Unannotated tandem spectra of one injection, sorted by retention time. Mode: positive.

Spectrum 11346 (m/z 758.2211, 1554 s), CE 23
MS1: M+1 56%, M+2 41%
299.062 999; 429.088 612; 503.108 591; 355.070 490; 281.051 417; 359.029 385; 415.036 324; 239.095 156; 225.043 140; 221.085 133; 149.045 118; 341.018 106; 167.056 104; 228.963 69; 347.144 54; 517.193 53; 570.065 52; 94.924 50; 146.085 50; 515.961 49

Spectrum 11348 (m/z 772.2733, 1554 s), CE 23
228.957 999; 228.972 796; 233.863 508; 493.279 450; 223.776 437; 229.130 430; 347.422 415; 328.758 406; 82.996 381

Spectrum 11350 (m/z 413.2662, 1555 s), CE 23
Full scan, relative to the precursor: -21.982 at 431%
413.267 999; 288.057 518; 215.098 494; 295.262 494; 60.895 489; 309.960 485; 278.755 467; 84.000 461; 196.868 460; 283.899 447

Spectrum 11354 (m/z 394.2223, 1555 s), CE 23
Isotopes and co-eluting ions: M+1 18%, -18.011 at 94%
228.971 999; 305.775 631; 165.016 564; 294.002 548; 87.981 542; 109.095 533; 111.110 532

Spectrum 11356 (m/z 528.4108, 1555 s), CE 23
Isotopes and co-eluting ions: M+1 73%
202.078 999; 232.233 149; 409.159 135; 496.996 133; 152.926 130

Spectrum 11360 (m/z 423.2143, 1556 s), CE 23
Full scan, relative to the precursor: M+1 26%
423.214 999; 202.078 329; 228.966 83; 64.042 71; 419.465 65; 384.703 64; 249.131 63; 82.987 62; 64.888 62; 337.094 61; 225.064 59

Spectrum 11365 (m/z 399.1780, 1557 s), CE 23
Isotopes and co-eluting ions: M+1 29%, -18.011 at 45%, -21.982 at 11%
399.178 999; 202.078 151; 228.966 35; 322.678 24; 333.084 21; 186.967 21

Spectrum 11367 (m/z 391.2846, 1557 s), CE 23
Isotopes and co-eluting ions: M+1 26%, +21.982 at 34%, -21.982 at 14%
202.078 999; 228.966 209; 86.018 203; 69.934 179; 248.904 176; 155.937 175; 143.976 170

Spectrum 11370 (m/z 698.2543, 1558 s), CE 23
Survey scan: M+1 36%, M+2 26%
202.078 999; 228.963 378; 295.105 215; 99.961 181; 349.233 172; 411.370 169; 634.843 168; 652.556 159

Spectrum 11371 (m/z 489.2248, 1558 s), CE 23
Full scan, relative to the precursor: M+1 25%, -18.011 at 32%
489.226 999; 202.078 290; 228.968 68; 378.953 55; 106.949 55

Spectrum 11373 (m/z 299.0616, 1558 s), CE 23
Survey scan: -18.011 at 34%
202.078 999; 225.128 390; 56.030 153; 54.963 136; 204.079 136; 260.975 135

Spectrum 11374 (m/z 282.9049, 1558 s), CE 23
202.078 999; 249.038 197; 150.830 175; 126.145 171; 73.964 169; 76.884 162; 143.016 157; 215.967 154; 115.018 152

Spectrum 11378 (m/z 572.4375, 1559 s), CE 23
228.965 999; 133.086 638; 172.807 587; 205.093 535; 390.118 527; 223.929 507

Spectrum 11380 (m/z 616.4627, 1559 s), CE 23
202.066 999; 79.947 565; 140.022 492; 243.786 456; 234.764 449; 527.073 443; 144.956 424

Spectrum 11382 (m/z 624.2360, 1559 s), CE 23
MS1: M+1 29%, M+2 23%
541.633 999; 228.970 870; 87.087 841; 193.130 810; 86.091 799; 260.975 734; 93.006 729

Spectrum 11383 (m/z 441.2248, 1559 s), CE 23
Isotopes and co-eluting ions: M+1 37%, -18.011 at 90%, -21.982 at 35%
441.225 999; 202.066 72; 124.042 46; 228.960 45; 429.661 43; 328.677 38; 53.008 33

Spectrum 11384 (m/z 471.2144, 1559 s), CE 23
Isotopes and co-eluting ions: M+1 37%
228.965 999; 471.214 779; 88.978 194; 200.157 125; 437.258 124; 137.974 120; 303.184 117; 106.084 117; 215.902 110

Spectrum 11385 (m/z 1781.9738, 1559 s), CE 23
228.966 999; 216.571 159; 1767.924 146; 282.658 142; 160.635 139; 582.683 137; 358.433 120; 175.893 118

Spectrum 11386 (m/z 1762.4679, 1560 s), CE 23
1527.817 999; 266.536 890; 185.052 854; 828.586 851; 222.953 830; 246.502 830; 528.078 818; 248.735 810; 710.037 792; 860.856 788; 433.739 772; 195.918 761; 220.895 722

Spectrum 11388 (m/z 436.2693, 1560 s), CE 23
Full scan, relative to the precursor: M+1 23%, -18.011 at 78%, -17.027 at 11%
228.963 999; 69.946 480; 358.919 439; 109.964 415; 216.176 406; 84.878 391

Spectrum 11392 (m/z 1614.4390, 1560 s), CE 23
1016.731 999; 1016.596 974; 1157.476 970; 349.756 951; 1383.098 926; 543.804 890; 207.475 880; 225.149 872; 202.443 871

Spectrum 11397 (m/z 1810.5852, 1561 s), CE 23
228.966 999; 202.066 158; 306.905 147; 440.640 139; 1428.345 137; 478.996 131; 204.207 125; 209.185 125; 411.212 124; 1175.577 124; 316.617 124; 528.090 119; 389.865 119; 152.752 117; 1097.541 116; 834.201 114; 392.484 112

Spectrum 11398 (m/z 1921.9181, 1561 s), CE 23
524.962 999; 1851.854 983; 1480.670 955; 470.514 813; 496.252 802; 200.977 772; 678.843 771; 315.217 767

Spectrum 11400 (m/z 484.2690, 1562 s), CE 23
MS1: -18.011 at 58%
484.276 999; 228.970 553; 69.090 407; 154.997 389; 56.993 364; 92.949 340; 90.014 308; 63.087 306

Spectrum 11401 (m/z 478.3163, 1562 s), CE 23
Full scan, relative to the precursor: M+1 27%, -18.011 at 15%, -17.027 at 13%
228.969 999; 309.711 868; 396.910 863; 147.364 855; 70.460 808; 135.239 768; 141.660 756; 64.730 746; 57.850 727; 79.120 709

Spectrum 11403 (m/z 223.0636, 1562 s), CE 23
223.064 999; 202.089 253; 79.981 145; 110.866 136; 146.092 130

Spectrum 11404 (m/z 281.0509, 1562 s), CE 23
281.051 999; 202.089 486; 67.072 239; 270.253 228

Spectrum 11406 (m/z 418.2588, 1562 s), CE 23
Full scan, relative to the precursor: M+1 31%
202.089 999; 228.965 916; 62.041 679; 388.799 557; 85.083 548; 91.085 536; 74.996 531; 95.929 526; 71.039 494; 68.098 480

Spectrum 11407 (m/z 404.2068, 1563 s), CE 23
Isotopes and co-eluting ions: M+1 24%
202.066 999; 228.961 776; 136.906 626; 202.809 603

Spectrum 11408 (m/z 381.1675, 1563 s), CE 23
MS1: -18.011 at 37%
381.168 999; 202.089 101; 126.911 69; 93.987 60; 139.059 57

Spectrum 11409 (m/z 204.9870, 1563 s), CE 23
204.987 999; 88.978 183; 188.087 113; 84.960 112; 80.072 109; 101.906 102; 47.999 97

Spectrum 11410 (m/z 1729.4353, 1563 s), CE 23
228.964 999; 1399.563 660; 699.942 616; 1409.936 610; 1286.947 580

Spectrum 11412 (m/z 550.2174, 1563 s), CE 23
228.969 999; 363.383 710; 268.179 654; 246.735 647; 122.058 631; 198.909 612; 77.102 603; 77.045 573; 164.035 555; 197.998 549; 262.242 541; 89.928 539; 72.986 510; 127.937 507

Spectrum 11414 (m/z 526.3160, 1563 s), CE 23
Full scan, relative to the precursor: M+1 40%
228.968 999; 318.047 531; 59.957 530; 103.091 528; 63.939 472; 387.331 472; 213.829 451

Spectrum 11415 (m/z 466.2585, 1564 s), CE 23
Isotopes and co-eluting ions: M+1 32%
228.970 999; 160.983 933; 56.007 861; 136.115 805; 161.053 801; 263.943 692

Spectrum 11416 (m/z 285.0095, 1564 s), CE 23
202.066 999; 189.148 494; 104.011 416; 96.967 395

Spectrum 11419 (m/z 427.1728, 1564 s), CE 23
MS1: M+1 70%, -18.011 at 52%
228.965 999; 427.172 587; 393.902 153; 88.978 149; 179.921 138; 58.903 128

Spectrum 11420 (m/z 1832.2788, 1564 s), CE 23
228.966 999; 1323.212 190; 937.845 178; 260.524 162; 232.592 152; 1197.669 151; 730.006 147; 180.465 145

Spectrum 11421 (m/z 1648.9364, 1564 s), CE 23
1573.505 999; 185.649 988; 197.994 918; 692.905 902; 961.560 899; 1160.338 894; 400.848 875; 228.961 848; 164.829 829; 256.037 795; 191.570 791; 228.974 784; 397.127 770

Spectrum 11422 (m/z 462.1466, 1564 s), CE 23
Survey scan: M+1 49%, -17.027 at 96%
91.482 999; 112.732 958; 70.010 874; 250.528 858; 78.649 825; 186.059 823; 114.289 808; 133.252 740; 121.813 733; 62.587 730

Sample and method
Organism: Homo sapiens
Instrument: Thermo Orbitrap Exploris 240
Study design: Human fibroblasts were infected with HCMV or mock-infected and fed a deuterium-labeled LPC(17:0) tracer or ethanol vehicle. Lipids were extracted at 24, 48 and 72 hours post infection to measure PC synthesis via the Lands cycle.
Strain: HFF-hTERT fibroblasts
Treatment: HCMV infection (TB40/E-GFP)
Time: 24 hours post infection
Material: cultured fibroblast cells
Sample: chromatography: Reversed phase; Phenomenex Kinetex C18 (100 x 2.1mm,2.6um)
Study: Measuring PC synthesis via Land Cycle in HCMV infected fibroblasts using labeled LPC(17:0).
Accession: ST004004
